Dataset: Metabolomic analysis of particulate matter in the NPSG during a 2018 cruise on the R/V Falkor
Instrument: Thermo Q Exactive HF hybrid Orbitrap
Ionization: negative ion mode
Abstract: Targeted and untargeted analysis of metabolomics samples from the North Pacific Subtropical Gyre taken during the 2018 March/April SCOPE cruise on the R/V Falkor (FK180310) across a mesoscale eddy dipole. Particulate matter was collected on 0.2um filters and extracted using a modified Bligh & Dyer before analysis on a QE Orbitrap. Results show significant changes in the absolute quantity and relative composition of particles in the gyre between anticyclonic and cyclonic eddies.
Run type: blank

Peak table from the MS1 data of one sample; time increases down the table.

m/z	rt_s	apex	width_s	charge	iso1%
146.035	354	1.4e5	16	-	-
191.093	354	1.4e5	15	-	-
284.268	354	1.3e5	18	-	-
150.030	354	1.3e5	8	-	-
136.076	354	1.2e5	35	-	-
60.982	355	7.1e5	7	-	-
171.067	355	5.1e5	3	-	-
150.066	355	4.0e5	9	-	-
198.078	355	2.7e5	5	-	-
60.974	355	1.8e5	15	-	-
305.125	355	1.2e5	16	-	-
194.905	355	1.1e5	27	-	-
61.017	356	2.8e5	14	-	-
363.166	356	1.0e5	9	-	-
60.967	358	2.7e5	8	-	-
101.023	358	1.8e5	15	-	-
275.114	358	1.8e5	24	-	-
229.108	358	1.7e5	18	-	-
61.036	358	1.5e5	13	-	-
121.028	358	1.4e5	56	-	-
215.074	358	1.3e5	16	-	-
241.108	358	1.2e5	10	-	-
166.050	358	1.0e5	9	-	-
96.976	359	2.1e5	69	-	-
97.065	359	1.9e5	74	-	-
271.119	359	1.4e5	58	-	-
227.129	359	1.1e5	9	-	-
102.055	359	9.3e4	10	-	-
92.024	360	6.4e5	4	-	-
105.045	360	6.1e5	5	-	-
65.013	360	5.9e5	5	-	-
68.013	360	5.4e5	5	-	-
81.045	360	5.4e5	12	-	-
82.040	360	5.3e5	9	-	-
186.078	360	3.1e5	4	-	-
66.009	360	3.0e5	4	-	-
138.066	360	2.8e5	17	-	-
84.008	360	1.5e5	40	-	-
80.011	360	1.2e5	5	-	-
245.140	360	1.0e5	16	-	-
60.957	361	1.9e5	5	-	-
60.870	361	3.6e5	8	-	-
345.156	361	9.8e4	10	-	-
278.133	362	1.2e5	5	-	-
182.049	363	2.8e5	16	-	-
122.975	363	1.2e5	18	-	-
315.146	363	1.1e5	24	-	-
118.040	364	6.2e5	9	-	-
131.035	364	5.2e5	3	-	-
90.009	364	2.3e5	13	-	-
160.051	364	1.8e5	11	-	-
391.198	364	1.7e5	34	-	-
119.024	364	1.5e5	10	-	-
89.013	364	1.2e5	5	-	-
120.056	365	6.2e5	7	-	-
134.035	365	5.8e5	8	-	-
130.040	365	5.2e5	8	-	-
171.067	365	5.0e5	7	-	-
157.051	365	4.6e5	7	-	-
121.051	365	4.6e5	9	-	-
133.051	365	4.0e5	6	-	-
121.040	365	2.2e5	9	-	-
144.056	365	2.1e5	9	-	-
97.040	365	2.0e5	11	-	-
227.338	365	1.6e5	6	-	-
65.013	366	6.0e5	5	-	-
186.078	366	4.2e5	6	-	-
189.077	366	3.3e5	7	-	-
175.062	366	3.1e5	7	-	-
198.078	366	2.9e5	6	-	-
172.062	366	2.2e5	9	-	-
96.056	366	2.2e5	6	-	-
108.056	366	2.0e5	6	-	-
190.073	366	1.6e5	19	-	-
213.089	366	1.6e5	4	-	-
183.067	366	1.4e5	5	-	-
61.010	366	1.4e5	8	-	-
161.046	366	1.3e5	5	-	-
116.024	366	1.2e5	25	-	-
191.093	366	1.1e5	21	-	-
136.051	367	4.9e5	6	-	-
150.066	367	3.8e5	7	-	-
107.024	367	3.4e5	6	-	-
134.071	367	2.1e5	27	-	-
74.024	367	1.4e5	6	-	-
263.114	367	1.1e5	7	-	-
80.916	367	9.5e4	5	-	-
65.997	368	6.9e5	8	-	-
111.055	368	4.5e5	6	-	-
66.009	368	3.3e5	5	-	-
125.035	368	2.6e5	7	-	-
61.027	368	2.5e5	37	-	-
93.008	368	2.5e5	5	-	-
75.008	368	2.2e5	90	-	-
108.019	368	2.0e5	11	-	-
94.004	368	1.8e5	5	-	-
137.035	368	1.8e5	23	-	-
202.073	368	1.7e5	9	-	-
210.078	368	1.6e5	12	-	-
100.039	368	1.6e5	18	-	-
115.039	368	1.5e5	35	-	-
225.089	368	1.3e5	15	-	-
165.077	368	1.3e5	10	-	-
275.150	368	1.0e5	16	-	-
243.124	371	2.7e5	49	-	-
61.036	371	1.8e5	15	-	-
287.114	371	1.0e5	7	-	-
80.964	372	3.4e5	24	-	-
60.957	372	2.7e5	20	-	-
217.072	372	9.3e4	15	-	-
140.985	374	1.2e5	24	-	-
239.140	374	1.1e5	8	-	-
241.108	374	1.1e5	14	-	-
216.089	374	9.3e4	13	-	-
146.071	375	1.7e5	21	-	-
219.124	375	1.4e5	43	-	-
158.007	375	9.9e4	19	-	-
60.870	376	4.5e5	12	-	-
231.087	376	2.5e5	31	-	-
60.974	376	1.7e5	33	-	-
363.166	376	1.0e5	6	-	-
303.145	376	9.3e4	14	-	-
120.056	377	4.7e5	10	-	-
163.062	377	3.3e5	6	-	-
115.075	377	3.0e5	123	-	-
375.203	377	1.1e5	5	-	-
122.035	378	2.9e5	9	-	-
108.019	378	2.0e5	6	-	-
134.071	378	1.8e5	13	-	-
187.061	378	1.8e5	48	-	-
146.035	378	1.7e5	10	-	-
135.067	378	1.5e5	14	-	-
227.129	378	1.0e5	30	-	-
74.024	379	1.0e5	7	-	-
60.870	381	3.6e5	5	-	-
257.103	381	1.2e5	58	-	-
199.097	381	1.1e5	9	-	-
96.008	381	1.0e5	15	-	-
305.125	381	9.4e4	7	-	-
172.976	382	1.8e5	89	-	-
61.009	382	1.4e5	28	-	-
247.119	382	1.1e5	10	-	-
214.080	382	1.1e5	58	-	-
227.092	382	9.1e4	15	-	-
95.024	383	2.1e5	30	-	-
93.008	383	1.5e5	12	-	-
210.059	384	1.4e5	36	-	-
97.040	384	1.2e5	15	-	-
165.077	384	1.0e5	8	-	-
201.113	385	1.7e5	21	-	-
61.002	386	3.1e5	10	-	-
61.017	386	2.7e5	15	-	-
60.967	386	2.3e5	25	-	-
96.056	387	1.5e5	15	-	-
165.019	387	1.2e5	45	-	-
114.935	389	3.2e5	12	-	-
60.974	389	1.7e5	41	-	-
136.076	390	1.4e5	18	-	-
60.870	391	4.5e5	15	-	-
229.144	391	1.1e5	5	-	-
60.870	391	5.9e5	10	-	-
61.036	391	2.2e5	14	-	-
152.046	391	9.4e4	12	-	-
331.140	393	1.2e5	7	-	-
157.086	393	9.0e4	12	-	-
161.081	394	3.7e5	268	-	-
198.956	394	1.1e5	8	-	-
363.167	394	9.6e4	7	-	-
108.019	395	1.7e5	14	-	-
108.056	395	1.2e5	20	-	-
61.010	396	1.6e5	10	-	-
157.015	396	1.4e5	54	-	-
194.905	396	1.3e5	65	-	-
185.154	396	1.2e5	15	-	-
84.008	396	1.1e5	31	-	-
238.949	396	1.0e5	18	-	-
61.027	397	2.1e5	21	-	-
213.073	398	1.2e5	10	-	-
114.935	399	3.5e5	25	-	-
247.119	400	1.2e5	8	-	-
192.972	400	1.0e5	16	-	-
90.009	400	9.7e4	5	-	-
191.093	400	8.9e4	10	-	-
92.024	401	4.1e5	6	-	-
134.035	401	3.4e5	6	-	-
171.067	401	3.1e5	8	-	-
110.035	402	2.4e5	5	-	-
131.083	402	1.8e5	21	-	-
123.901	402	1.2e5	59	-	-
65.013	403	5.5e5	7	-	-
233.191	403	1.3e5	8	-	-
97.040	403	1.2e5	11	-	-
83.049	403	1.1e5	13	-	-
375.203	404	8.8e4	8	-	-
61.009	405	1.8e5	11	-	-
64.000	406	1.3e5	19	-	-
129.055	407	3.2e5	235	-	-
347.172	408	1.2e5	7	-	-
305.125	408	1.1e5	24	-	-
82.040	410	6.3e5	4	-	-
